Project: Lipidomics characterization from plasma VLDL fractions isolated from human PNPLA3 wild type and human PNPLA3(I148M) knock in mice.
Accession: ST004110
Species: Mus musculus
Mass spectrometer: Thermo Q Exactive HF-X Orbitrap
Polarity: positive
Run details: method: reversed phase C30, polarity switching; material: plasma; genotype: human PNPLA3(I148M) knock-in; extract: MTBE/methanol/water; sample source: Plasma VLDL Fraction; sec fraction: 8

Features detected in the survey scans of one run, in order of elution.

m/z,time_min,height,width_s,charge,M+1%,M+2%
748.5220,18.39,1.5e5,22,-,-,-
245.1721,18.39,1.5e5,38,-,-,-
241.0696,18.39,1.4e5,71,-,-,-
606.6021,18.39,1.4e5,21,-,-,-
272.1857,18.39,1.4e5,22,-,-,-
407.3349,18.39,1.3e5,27,-,-,-
301.1262,18.39,1.2e5,11,-,-,-
266.2227,18.39,1.2e5,18,-,-,-
329.1570,18.39,1.1e5,8,-,-,-
313.1619,18.40,1.6e5,339,-,-,-
337.1604,18.40,1.3e5,9,-,-,-
390.2981,18.40,1.2e5,57,-,-,-
248.1121,18.40,9.7e4,6,-,-,-
339.2503,18.40,9.4e4,7,-,-,-
297.1920,18.40,9.2e4,7,-,-,-
496.3849,18.42,1.4e5,20,-,-,-
245.1608,18.42,1.1e5,6,-,-,-
321.2643,18.43,1.4e5,35,-,-,-
661.6613,18.43,1.3e5,18,-,-,-
392.2880,18.46,1.5e5,40,-,-,-
264.1812,18.46,1.4e5,25,-,-,-
224.8398,18.46,1.3e5,8,-,-,-
313.2351,18.46,1.0e5,15,-,-,-
1052.9485,18.48,2.4e5,6,1,63,-
265.1325,18.48,1.4e5,33,-,-,-
218.1082,18.48,1.2e5,10,-,-,-
267.1929,18.48,1.1e5,8,-,-,-
288.1301,18.48,1.0e5,10,-,-,-
1026.9312,18.49,3.1e5,6,1,93,-
1011.9178,18.49,2.1e5,7,-,-,-
665.5993,18.49,1.8e5,24,-,-,-
814.7154,18.49,1.2e5,8,-,-,-
333.2398,18.49,1.2e5,19,-,-,-
432.2384,18.49,1.2e5,13,-,-,-
204.1240,18.49,1.1e5,28,-,-,-
353.2296,18.49,1.1e5,8,-,-,-
251.1252,18.49,1.1e5,7,-,-,-
278.2689,18.49,9.8e4,9,-,-,-
336.2018,18.49,8.6e4,5,-,-,-
1012.9232,18.51,2.1e5,9,-,-,-
261.2424,18.51,1.8e5,11,-,-,-
229.1912,18.51,1.2e5,16,-,-,-
275.1469,18.51,1.2e5,5,-,-,-
497.4249,18.52,1.4e5,12,-,-,-
279.1577,18.54,1.4e5,18,-,-,-
373.1832,18.54,1.4e5,19,-,-,-
217.1198,18.54,1.2e5,20,-,-,-
305.1573,18.54,1.1e5,7,-,-,-
366.1397,18.54,9.7e4,11,-,-,-
365.1925,18.55,1.4e5,17,-,-,-
243.0195,18.57,1.0e5,4,-,-,-
341.2300,18.58,1.1e5,4,-,-,-
245.1722,18.59,1.2e5,8,-,-,-
592.5677,18.59,1.2e5,9,-,-,-
240.1900,18.59,1.2e5,8,-,-,-
357.1519,18.59,1.1e5,4,-,-,-
335.9783,18.61,1.4e5,33,-,-,-
212.1758,18.61,1.3e5,29,-,-,-
483.2721,18.61,1.0e5,9,-,-,-
585.4772,18.61,9.7e4,6,-,-,-
321.2038,18.62,1.3e5,14,-,-,-
668.6183,18.62,1.1e5,11,-,-,-
261.1961,18.62,1.1e5,7,-,-,-
503.4940,18.64,1.3e5,7,-,-,-
220.9346,18.64,1.2e5,52,-,-,-
368.3158,18.64,9.4e4,22,-,-,-
266.1477,18.65,1.3e5,11,-,-,-
296.1708,18.65,9.8e4,8,-,-,-
1017.8938,18.68,1.8e5,4,-,-,-
995.9120,18.68,1.7e5,4,-,-,-
238.1662,18.68,1.1e5,4,-,-,-
251.1255,18.70,1.3e5,22,-,-,-
476.3067,18.70,1.2e5,9,-,-,-
432.2385,18.70,1.0e5,13,-,-,-
270.1559,18.71,1.2e5,11,-,-,-
562.5757,18.71,1.1e5,11,-,-,-
370.3319,18.71,1.1e5,5,-,-,-
212.1396,18.73,1.3e5,9,-,-,-
233.1538,18.73,1.1e5,15,-,-,-
421.3521,18.74,1.7e5,43,-,-,-
315.1226,18.74,1.4e5,45,-,-,-
215.1755,18.74,1.3e5,87,-,-,-
250.1298,18.74,1.3e5,6,-,-,-
281.2336,18.74,1.2e5,11,-,-,-
216.1457,18.74,1.2e5,6,-,-,-
409.1984,18.76,1.6e5,85,-,-,-
267.1930,18.76,1.4e5,36,-,-,-
245.1362,18.76,1.3e5,12,-,-,-
801.4955,18.76,1.0e5,12,-,-,-
746.6616,18.77,1.1e5,14,-,-,-
333.2398,18.77,1.1e5,10,-,-,-
240.1081,18.77,1.0e5,14,-,-,-
706.5948,18.77,1.0e5,8,-,-,-
293.1722,18.79,1.5e5,212,-,-,-
637.6250,18.80,1.3e5,44,-,-,-
262.1133,18.80,1.3e5,40,-,-,-
337.1983,18.80,1.1e5,9,-,-,-
325.2600,18.80,1.1e5,8,-,-,-
723.5202,18.80,1.0e5,9,-,-,-
321.2643,18.81,1.4e5,34,-,-,-
